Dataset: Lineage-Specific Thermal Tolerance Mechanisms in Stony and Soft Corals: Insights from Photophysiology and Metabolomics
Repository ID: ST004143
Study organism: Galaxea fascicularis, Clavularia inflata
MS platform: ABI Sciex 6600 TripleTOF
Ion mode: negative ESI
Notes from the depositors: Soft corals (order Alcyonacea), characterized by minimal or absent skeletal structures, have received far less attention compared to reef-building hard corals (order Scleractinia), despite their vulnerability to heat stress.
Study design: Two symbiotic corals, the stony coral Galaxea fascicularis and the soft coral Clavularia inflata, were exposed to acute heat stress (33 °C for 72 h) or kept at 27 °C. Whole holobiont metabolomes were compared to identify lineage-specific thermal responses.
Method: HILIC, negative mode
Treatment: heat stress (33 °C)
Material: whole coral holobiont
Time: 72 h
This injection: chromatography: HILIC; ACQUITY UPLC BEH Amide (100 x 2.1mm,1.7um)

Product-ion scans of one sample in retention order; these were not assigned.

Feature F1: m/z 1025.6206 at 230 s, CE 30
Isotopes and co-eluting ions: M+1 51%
1025.634   100%
815.429   14%
797.413   13%
769.385   10%
541.185   5%
559.167   2%
1022.347   1%
524.308   1%
770.415   1%
559.195   1%
397.131   1%

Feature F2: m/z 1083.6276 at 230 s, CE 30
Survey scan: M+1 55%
1023.603   100%
795.385   3%
787.384   3%
1023.559   3%
1025.659   2%
769.391   2%

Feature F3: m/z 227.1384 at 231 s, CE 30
59.014   100%
153.041   80%
152.039   31%
79.956   19%
60.019   18%
96.048   15%
80.957   9%
80.965   5%
71.013   5%

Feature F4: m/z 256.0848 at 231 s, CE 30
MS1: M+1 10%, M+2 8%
182.049   100%
59.014   66%
80.965   40%
79.957   9%
136.990   8%
78.985   3%

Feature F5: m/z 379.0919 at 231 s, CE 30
258.955   100%
201.017   68%
220.990   57%
177.000   38%
258.944   31%
59.017   22%

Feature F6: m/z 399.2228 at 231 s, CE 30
372.217   100%
202.023   44%
236.988   40%
298.991   27%
136.993   24%
322.166   19%
201.028   7%

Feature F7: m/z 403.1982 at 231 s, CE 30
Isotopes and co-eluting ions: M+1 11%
403.200   100%
359.211   50%
164.075   43%
116.072   36%
228.170   20%

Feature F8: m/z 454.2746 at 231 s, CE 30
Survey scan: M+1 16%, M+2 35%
340.193   100%
183.052   59%
436.275   45%
410.280   44%
454.274   23%
182.048   15%

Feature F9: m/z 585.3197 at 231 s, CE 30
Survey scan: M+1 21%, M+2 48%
555.320   100%
541.032   39%
567.318   20%

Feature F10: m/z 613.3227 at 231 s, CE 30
613.327   100%
569.337   9%
569.315   4%
569.283   2%
498.259   2%
297.277   2%

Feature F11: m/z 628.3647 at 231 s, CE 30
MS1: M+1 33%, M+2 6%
628.369   100%
598.359   15%
610.371   4%
300.170   1%
626.370   1%

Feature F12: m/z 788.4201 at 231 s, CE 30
788.423   100%
643.288   27%
663.303   6%
